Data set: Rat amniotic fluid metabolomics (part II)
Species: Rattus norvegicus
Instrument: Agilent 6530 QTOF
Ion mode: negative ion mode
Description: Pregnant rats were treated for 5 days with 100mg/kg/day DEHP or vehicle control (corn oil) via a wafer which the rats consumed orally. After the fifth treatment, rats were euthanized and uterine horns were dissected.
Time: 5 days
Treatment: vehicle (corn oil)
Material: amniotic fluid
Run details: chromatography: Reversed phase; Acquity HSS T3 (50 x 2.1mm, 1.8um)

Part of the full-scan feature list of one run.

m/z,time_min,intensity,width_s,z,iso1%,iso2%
158.892,26.74,1.2e3,50,-,-,-
251.842,26.75,1.0e3,30,-,-,-
298.863,26.75,9.3e2,5,-,-,-
328.891,26.75,9.5e2,38,-,-,-
201.884,26.77,2.5e3,20,-,-,-
222.843,26.77,9.6e2,11,-,-,-
269.840,26.77,9.1e2,12,-,-,-
173.928,26.78,2.8e3,21,-,-,-
159.946,26.78,1.0e3,23,-,-,-
291.791,26.78,9.5e2,4,-,-,-
246.888,26.80,1.2e3,19,-,-,-
219.835,26.80,1.4e3,18,-,-,-
291.787,26.82,9.2e2,5,-,-,-
184.905,26.82,9.2e2,6,-,-,-
225.799,26.83,1.1e3,33,-,-,-
246.886,26.84,1.2e3,8,-,-,-
232.914,26.85,1.3e3,13,-,-,-
298.859,26.85,1.2e3,9,-,-,-
414.888,26.85,1.1e3,115,-,-,-
268.855,26.87,9.8e2,5,-,-,-
833.672,26.90,1.0e3,6,-,-,-
465.304,26.92,2.0e3,57,1,36,-
219.836,26.93,1.1e3,14,-,-,-
291.790,26.93,9.5e2,3,-,-,-
137.894,26.95,1.1e3,33,-,-,-
164.839,26.95,1.0e3,4,-,-,-
227.201,26.96,1.2e3,35,-,-,-
282.886,26.96,9.3e2,9,-,-,-
289.831,26.97,1.2e3,25,-,-,-
269.840,26.98,1.1e3,14,-,-,-
149.916,27.00,9.4e2,6,-,-,-
845.676,27.01,2.1e3,9,-,-,-
232.914,27.01,1.5e3,12,-,-,-
219.839,27.02,9.8e2,6,-,-,-
369.239,27.02,9.4e2,23,-,-,-
195.848,27.02,9.0e2,6,-,-,-
249.843,27.03,1.9e3,99,-,-,-
197.809,27.03,1.3e3,40,-,-,-
189.915,27.03,9.9e2,11,-,-,-
846.682,27.04,1.2e3,10,1,49,-
